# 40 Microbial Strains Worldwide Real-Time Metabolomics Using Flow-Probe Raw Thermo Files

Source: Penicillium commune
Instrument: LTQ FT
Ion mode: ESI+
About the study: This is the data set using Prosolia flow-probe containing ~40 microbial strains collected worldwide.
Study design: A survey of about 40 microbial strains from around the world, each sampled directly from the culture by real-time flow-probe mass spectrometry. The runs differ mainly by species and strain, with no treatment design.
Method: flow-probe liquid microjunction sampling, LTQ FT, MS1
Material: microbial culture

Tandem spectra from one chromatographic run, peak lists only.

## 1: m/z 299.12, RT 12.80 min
strong (>30%): 281.01
medium (5-30%): 283.09 282.09 280.20 271.11 243.28 225.08 211.01 199.07 186.13
weak (<5%): 94.96

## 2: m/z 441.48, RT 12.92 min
strong (>30%): 423.19 315.08
medium (5-30%): 424.22 422.36 399.24 316.23 213.13 184.96 170.99
weak (<5%): 419.46

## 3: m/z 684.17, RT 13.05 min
strong (>30%): 428.96
medium (5-30%): 667.18 666.23 665.30 430.01 358.75 355.11 342.05 341.10

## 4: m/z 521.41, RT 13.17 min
strong (>30%): 505.07 504.21 503.27
medium (5-30%): 502.32 300.74 299.83 298.66 283.13 282.13 281.06
weak (<5%): 485.05

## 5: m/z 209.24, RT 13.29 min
strong (>30%): 190.98 134.95
medium (5-30%): 193.02 192.05 190.13 181.03 180.09 173.16 167.06 166.00 163.12 153.00 151.11 149.04 127.92 121.00 94.97
weak (<5%): 193.97 124.96 110.90 108.99

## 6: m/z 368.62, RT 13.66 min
strong (>30%): 351.15 350.21 327.09 324.37 298.72 281.10
medium (5-30%): 349.27 323.21 301.21 243.23 149.04 147.05
weak (<5%): 257.18 161.10

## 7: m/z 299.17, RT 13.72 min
strong (>30%): 281.02
medium (5-30%): 283.08 282.16 280.13 271.09 243.19 225.06 211.00 199.05

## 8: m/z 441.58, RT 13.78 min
strong (>30%): 422.99 315.19
medium (5-30%): 424.09 422.04 405.00 399.27 316.16 213.14 185.08
weak (<5%): 396.04 313.35 171.01

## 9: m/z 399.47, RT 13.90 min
strong (>30%): 381.11 353.19 311.33 299.10 273.12 255.04
medium (5-30%): 385.10 382.29 380.26 355.22 354.32 339.14 309.21 296.42 287.14 227.13 199.16 128.96
weak (<5%): 171.01

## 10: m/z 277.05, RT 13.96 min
strong (>30%): 259.07 235.14 230.80 202.88
medium (5-30%): 260.11 258.14 249.02 236.22 234.09 221.13

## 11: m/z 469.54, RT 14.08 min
strong (>30%): 451.19 329.19
medium (5-30%): 452.31 450.33 433.42 423.09 213.04 157.00

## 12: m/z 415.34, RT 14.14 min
strong (>30%): 397.14 344.77 326.93 302.22
medium (5-30%): 399.10 398.23 396.17 369.04 345.86 328.00 301.21 297.35 227.11
weak (<5%): 177.07 132.97
